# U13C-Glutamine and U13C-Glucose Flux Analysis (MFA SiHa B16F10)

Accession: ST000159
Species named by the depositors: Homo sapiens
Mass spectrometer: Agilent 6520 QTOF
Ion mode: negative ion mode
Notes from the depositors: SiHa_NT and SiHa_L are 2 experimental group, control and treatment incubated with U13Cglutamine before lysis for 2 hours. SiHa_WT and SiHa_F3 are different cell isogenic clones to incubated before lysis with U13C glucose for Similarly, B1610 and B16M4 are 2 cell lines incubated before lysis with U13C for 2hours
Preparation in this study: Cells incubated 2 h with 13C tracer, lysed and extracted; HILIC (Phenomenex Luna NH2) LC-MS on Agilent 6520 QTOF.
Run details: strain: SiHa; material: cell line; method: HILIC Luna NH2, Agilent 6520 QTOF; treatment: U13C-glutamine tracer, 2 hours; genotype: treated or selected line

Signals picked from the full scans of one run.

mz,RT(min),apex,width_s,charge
190.900,18.82,1.5e3,107,-
235.180,18.82,1.1e3,19,-
250.874,18.82,1.1e3,7,-
308.837,18.84,2.2e3,83,-
219.562,18.84,1.7e3,18,-
271.095,18.84,1.2e3,9,-
289.059,18.84,9.9e2,22,-
150.942,18.86,2.1e3,87,-
478.088,18.86,1.3e3,17,1
489.289,18.86,9.8e2,14,-
271.883,18.87,1.2e3,10,-
253.020,18.89,1.9e3,97,-
308.883,18.91,1.0e3,22,-
312.985,18.91,9.8e2,25,-
249.019,18.92,2.0e3,15,-
285.096,18.92,1.4e3,17,-
260.911,18.94,1.2e3,9,-
404.232,18.94,1.0e3,40,-
475.300,18.94,1.0e3,25,-
94.981,18.97,2.6e3,197,-
134.935,18.97,1.6e3,95,-
159.895,18.99,1.0e3,16,-
474.838,19.01,1.4e3,41,-
397.861,19.01,9.7e2,12,-
440.950,19.02,3.2e3,23,1
403.997,19.02,1.9e3,23,1
211.913,19.02,1.2e3,60,-
230.910,19.02,1.1e3,26,-
150.941,19.04,1.9e3,8,-
304.169,19.04,1.0e3,48,-
192.949,19.06,2.1e3,12,-
475.304,19.06,1.2e3,14,-
236.863,19.07,2.6e3,85,-
424.977,19.07,1.8e3,21,-
285.100,19.07,1.3e3,9,-
193.052,19.07,1.3e3,36,-
332.856,19.07,1.3e3,16,-
459.307,19.07,1.1e3,37,-
330.887,19.09,1.6e3,9,-
416.269,19.09,1.6e3,252,-
157.124,19.09,9.5e2,9,-
346.054,19.11,2.1e3,9,-
134.973,19.11,1.6e3,11,-
485.962,19.11,1.5e3,22,-
247.046,19.11,1.2e3,34,-
271.882,19.11,1.2e3,15,-
288.908,19.11,1.1e3,21,-
233.045,19.12,1.4e3,8,-
348.843,19.12,1.1e3,7,-
404.997,19.12,9.5e2,13,-
346.056,19.14,2.5e3,21,-
348.850,19.14,1.1e3,14,-
248.973,19.17,2.6e3,42,-
428.833,19.17,1.0e3,17,1
503.998,19.19,3.0e3,20,1
259.922,19.19,1.1e3,39,-
270.930,19.21,2.8e3,14,-
307.079,19.21,2.5e3,49,-
230.860,19.22,2.1e3,150,-
428.026,19.22,1.7e3,22,-
308.077,19.22,1.7e3,46,-
338.896,19.24,1.6e3,55,-
196.993,19.24,1.6e3,76,-
501.934,19.24,1.4e3,18,-
330.843,19.24,1.2e3,7,-
432.264,19.29,1.3e3,44,-
272.092,19.29,1.2e3,48,-
1001.918,19.31,3.1e3,5,1
880.018,19.31,3.0e3,4,-
1030.012,19.31,1.6e3,7,-
249.016,19.31,1.6e3,6,-
997.008,19.31,1.1e3,6,-
208.069,19.31,1.0e3,11,-
271.879,19.34,1.3e3,8,-
214.912,19.37,2.8e3,70,-
285.094,19.37,1.1e3,7,-
461.286,19.37,9.6e2,6,-
249.018,19.39,1.6e3,13,-
475.299,19.39,1.0e3,14,-
177.037,19.41,1.7e3,13,-
308.882,19.41,1.1e3,11,-
235.181,19.41,1.1e3,56,-
390.252,19.42,1.3e3,95,-
177.896,19.42,1.2e3,26,-
344.037,19.44,1.5e3,17,-
192.952,19.46,2.0e3,13,-
216.055,19.46,1.9e3,8,-
285.100,19.47,1.1e3,5,-
428.837,19.47,9.7e2,43,-
433.294,19.49,2.3e3,182,1
192.071,19.49,1.4e3,5,-
157.121,19.49,1.1e3,9,-
395.973,19.51,2.4e3,19,-
417.955,19.51,1.4e3,18,-
312.889,19.51,1.4e3,16,-
866.357,19.51,1.3e3,27,-
177.895,19.51,9.7e2,27,-
146.037,19.52,1.1e3,22,-
254.013,19.52,9.8e2,18,-
216.052,19.54,2.5e3,22,-
380.002,19.54,2.2e3,20,-
172.063,19.54,2.1e3,15,-
325.079,19.54,1.5e3,10,-
424.037,19.54,1.4e3,18,-
332.858,19.56,1.3e3,9,-
368.803,19.56,9.5e2,15,-
866.857,19.57,1.6e3,21,1
348.849,19.57,1.4e3,23,-
241.053,19.57,1.0e3,15,-
379.999,19.59,2.1e3,12,-
322.068,19.59,1.4e3,18,-
177.039,19.61,1.3e3,16,-
208.071,19.61,1.1e3,19,-
475.303,19.61,1.0e3,14,-
211.077,19.61,1.0e3,28,-
249.022,19.62,1.5e3,8,-
285.098,19.62,1.4e3,14,-
192.068,19.64,1.2e3,15,-
344.033,19.64,1.2e3,44,-
325.074,19.64,1.1e3,10,-
236.865,19.66,2.1e3,16,-
318.147,19.66,9.7e2,52,-
196.059,19.67,1.0e3,5,-
175.957,19.67,9.7e2,28,-
353.857,19.69,1.2e3,50,-
311.091,19.69,9.5e2,81,-
174.057,19.71,1.7e3,7,-
308.074,19.71,1.6e3,9,-
208.070,19.71,1.2e3,18,-
475.307,19.71,1.1e3,4,-
250.870,19.71,1.0e3,10,-
230.907,19.71,9.8e2,10,-
254.895,19.72,1.6e3,19,-
330.846,19.72,1.4e3,23,-
235.114,19.72,9.6e2,13,-
312.894,19.74,1.6e3,20,-
376.944,19.74,1.3e3,15,-
332.852,19.76,1.3e3,10,-
134.973,19.77,1.5e3,26,-
255.233,19.77,1.2e3,91,-
332.859,19.77,1.0e3,10,-
271.880,19.79,1.5e3,39,-
461.291,19.79,1.3e3,62,-
328.057,19.81,1.1e3,33,-
304.169,19.81,9.9e2,66,-
308.837,19.84,2.5e3,84,-
449.289,19.84,2.0e3,181,1
193.052,19.84,1.2e3,49,-
428.842,19.84,9.7e2,9,-
254.956,19.86,1.6e3,66,-
249.020,19.86,1.5e3,21,-
473.288,19.86,1.3e3,76,-
398.858,19.86,1.3e3,11,-
150.943,19.87,2.2e3,99,-
283.264,19.87,9.9e2,14,-
195.034,19.89,1.8e3,7,-
193.904,19.89,1.0e3,105,-
248.971,19.91,1.9e3,22,-
157.124,19.91,1.1e3,62,-
479.972,19.92,1.5e3,16,-
177.036,19.92,1.2e3,9,-
308.077,19.94,1.6e3,21,-
271.096,19.94,1.3e3,10,-
374.855,19.96,1.2e3,56,-
192.070,19.99,1.4e3,33,-
312.982,19.99,1.0e3,10,-
285.047,20.01,1.3e3,25,-
475.302,20.01,1.1e3,33,-
459.309,20.01,1.1e3,52,-
254.898,20.02,1.7e3,20,-
198.955,20.02,1.0e3,9,-
208.071,20.04,1.3e3,28,-
196.993,20.06,1.5e3,28,-
233.047,20.06,1.3e3,15,-
140.938,20.06,9.6e2,45,-
176.924,20.09,2.7e3,9,-
368.804,20.09,1.0e3,35,-
489.287,20.09,9.8e2,36,-
275.106,20.11,1.1e3,41,-
249.018,20.12,1.3e3,32,-
428.840,20.12,1.2e3,47,-
211.915,20.14,1.6e3,92,-
348.856,20.14,1.5e3,25,-
211.079,20.14,9.6e2,20,-
382.544,20.14,9.3e2,13,-
390.255,20.16,1.1e3,15,-
177.040,20.17,1.5e3,7,-
382.551,20.17,1.2e3,50,-
261.130,20.17,9.8e2,13,-
250.874,20.19,9.5e2,14,-
271.097,20.21,1.4e3,68,-
193.052,20.21,1.2e3,32,-
371.539,20.22,2.9e3,20,-
260.916,20.24,1.3e3,38,-
134.935,20.24,1.2e3,36,-
541.921,20.26,1.5e3,16,-
364.888,20.26,1.3e3,30,-
432.265,20.27,1.0e3,41,-
177.897,20.29,1.0e3,21,-
176.925,20.31,2.3e3,12,-
176.982,20.31,2.1e3,6,-
288.910,20.31,1.5e3,68,-
557.887,20.31,9.7e2,12,-
322.047,20.32,1.4e3,18,-
503.960,20.34,2.3e3,9,-
322.043,20.34,1.3e3,7,-
270.931,20.36,3.1e3,18,-
208.935,20.36,2.6e3,34,-
431.834,20.36,1.3e3,24,-
354.855,20.37,2.7e3,16,-
403.999,20.37,2.1e3,27,-
285.099,20.37,1.2e3,34,-
521.922,20.39,2.0e3,29,-
423.994,20.39,9.6e2,17,-
332.867,20.39,9.6e2,6,-
254.954,20.41,1.2e3,15,-
558.875,20.42,2.6e3,27,-
480.976,20.42,1.8e3,27,-
356.852,20.42,1.3e3,39,-
271.884,20.42,1.1e3,6,-
299.956,20.42,1.1e3,13,-
424.976,20.44,2.7e3,27,-
272.089,20.44,2.4e3,73,-
484.967,20.44,2.0e3,21,-
529.958,20.44,1.2e3,9,-
384.985,20.44,1.1e3,8,-
330.845,20.46,1.3e3,13,-
525.934,20.46,1.2e3,6,-
447.274,20.46,1.2e3,23,-
524.923,20.47,2.2e3,14,-
330.900,20.47,2.1e3,23,-
264.002,20.47,1.8e3,6,-
596.819,20.47,1.3e3,32,-
406.003,20.47,1.2e3,29,-
157.122,20.47,9.8e2,27,-
192.066,20.47,9.6e2,10,-
440.946,20.49,2.9e3,28,-
522.920,20.49,1.9e3,31,-
380.907,20.49,1.7e3,21,-
413.852,20.49,1.5e3,11,-
523.931,20.49,1.5e3,21,-
265.004,20.49,1.2e3,11,-
739.876,20.49,1.2e3,12,-
384.982,20.49,1.1e3,18,-
543.414,20.49,1.0e3,13,-
176.923,20.51,2.3e3,6,-
505.458,20.52,2.5e3,22,-
436.970,20.52,2.5e3,52,-
580.856,20.52,1.8e3,18,-
526.924,20.52,1.8e3,26,-
311.091,20.52,1.5e3,25,-
516.449,20.52,1.3e3,21,-
448.999,20.52,1.0e3,12,-
449.104,20.54,2.7e3,21,1
577.820,20.54,2.1e3,34,-
251.963,20.54,1.6e3,28,-
554.924,20.54,1.2e3,10,-
158.926,20.56,3.1e3,33,-
392.903,20.56,3.1e3,35,1
253.020,20.56,1.9e3,160,-
524.438,20.56,1.5e3,20,-
564.934,20.56,1.5e3,25,-
493.946,20.56,1.2e3,16,-
582.900,20.56,1.1e3,14,-
485.973,20.57,2.3e3,28,-
176.979,20.57,2.1e3,41,-
273.011,20.57,1.0e3,43,-
345.016,20.57,9.4e2,46,-
254.902,20.59,1.5e3,10,-
275.881,20.59,1.5e3,50,-
567.929,20.59,1.4e3,29,-
871.803,20.59,1.3e3,15,2
535.430,20.59,1.0e3,13,-
528.458,20.59,9.7e2,23,-
276.881,20.61,2.1e3,55,-
312.984,20.61,1.8e3,43,-
662.907,20.61,1.2e3,30,-
410.565,20.61,1.2e3,22,-
643.204,20.61,9.7e2,22,2
693.725,20.62,2.2e3,23,2
408.011,20.62,2.1e3,30,-
524.928,20.62,2.0e3,9,-
517.470,20.62,1.9e3,15,-
463.976,20.62,1.8e3,25,-
263.996,20.62,1.8e3,10,-
623.940,20.62,1.7e3,29,1
519.928,20.62,1.4e3,9,-
177.034,20.62,1.2e3,12,-
535.083,20.62,1.1e3,24,-
587.965,20.64,3.0e3,30,-
338.982,20.64,2.0e3,18,-
546.944,20.64,1.9e3,24,-
428.025,20.64,1.3e3,28,-
643.917,20.64,1.1e3,30,-
501.839,20.64,1.1e3,25,-
535.949,20.66,2.0e3,18,-
517.473,20.66,1.8e3,15,2
356.995,20.66,1.5e3,39,-
337.061,20.66,9.8e2,12,-
312.897,20.67,2.9e3,68,-
350.459,20.67,2.5e3,25,1
583.945,20.67,1.8e3,17,-
663.902,20.67,1.4e3,28,-
431.837,20.67,1.1e3,6,-
406.008,20.67,9.4e2,15,-
605.930,20.67,9.3e2,8,-
603.910,20.69,2.7e3,33,-
645.920,20.69,1.6e3,28,-
739.883,20.69,1.5e3,25,1
264.473,20.69,1.1e3,21,-
248.972,20.72,1.5e3,68,-
449.001,20.72,1.4e3,20,-
78.960,20.72,1.4e3,30,-
661.906,20.74,3.0e3,33,-
176.924,20.74,2.4e3,10,-
566.933,20.74,1.9e3,14,-
263.999,20.74,1.8e3,9,-
285.048,20.74,1.4e3,52,-
233.047,20.74,1.3e3,8,-
434.973,20.74,1.2e3,43,-
285.098,20.74,1.2e3,44,-
554.926,20.74,1.2e3,12,-
588.975,20.74,9.8e2,12,-
311.470,20.76,2.3e3,20,-
351.861,20.76,1.2e3,142,-
380.442,20.76,1.0e3,25,-
295.888,20.76,9.8e2,23,-
308.076,20.77,2.6e3,152,-
337.066,20.77,9.5e2,16,-
195.032,20.79,2.5e3,110,-
372.866,20.79,2.3e3,19,-
638.786,20.79,1.3e3,31,-
236.863,20.79,1.1e3,24,-
432.832,20.81,1.5e3,50,-
553.814,20.81,1.1e3,11,-
249.018,20.81,1.1e3,12,-
501.843,20.81,1.0e3,18,-
379.909,20.81,1.0e3,40,-
311.469,20.82,1.5e3,9,-
159.892,20.82,1.3e3,85,-
264.477,20.82,1.1e3,4,-
265.001,20.82,1.0e3,15,-
330.900,20.84,2.0e3,15,-
463.982,20.84,1.1e3,6,-
580.823,20.84,1.0e3,5,-
416.271,20.86,1.2e3,37,-
196.992,20.86,1.0e3,25,-
529.970,20.87,1.1e3,10,-
157.124,20.87,1.0e3,32,-
134.934,20.87,1.0e3,24,-
344.032,20.87,9.6e2,7,-
447.274,20.89,1.3e3,81,-
612.788,20.89,1.1e3,21,-
459.305,20.91,9.4e2,39,-
204.915,20.92,9.7e2,16,-
372.870,20.94,2.0e3,8,-
514.946,20.94,1.1e3,131,-
271.880,20.96,1.3e3,45,-
475.301,20.96,1.1e3,45,-
312.986,20.99,1.5e3,16,-
196.995,21.02,9.7e2,12,-
254.899,21.04,1.6e3,16,-
308.837,21.04,1.6e3,26,-
416.267,21.04,1.1e3,17,-
311.093,21.07,1.4e3,74,-
177.035,21.07,1.2e3,15,-
358.876,21.07,1.1e3,24,-
236.866,21.07,1.0e3,9,-
348.855,21.09,1.2e3,33,-
271.095,21.11,9.5e2,9,-
330.848,21.12,1.5e3,8,-
265.002,21.12,9.6e2,17,-
1033.987,21.14,2.0e3,4,-
255.233,21.14,1.5e3,81,-
283.263,21.14,9.5e2,27,-
272.092,21.16,1.5e3,12,-
254.958,21.16,1.5e3,28,-
249.018,21.16,1.1e3,8,-
193.054,21.16,1.1e3,32,-
208.071,21.16,1.0e3,25,-
330.899,21.17,1.8e3,31,-
314.877,21.17,1.3e3,12,-
449.290,21.19,2.0e3,155,-
288.910,21.19,1.5e3,30,-
308.841,21.22,1.8e3,9,-
413.850,21.22,1.5e3,16,-
196.991,21.22,1.1e3,4,-
473.288,21.22,1.0e3,74,-
520.850,21.22,9.9e2,18,-
276.925,21.22,9.5e2,19,-
176.924,21.24,2.6e3,24,-
150.942,21.24,1.9e3,80,-
308.836,21.24,1.5e3,27,-
176.981,21.26,1.6e3,5,-
475.304,21.26,1.1e3,63,-
432.264,21.26,1.1e3,171,-
236.863,21.26,1.0e3,8,-
286.912,21.27,3.1e3,85,-
364.891,21.27,1.2e3,41,-
249.020,21.29,1.1e3,23,-
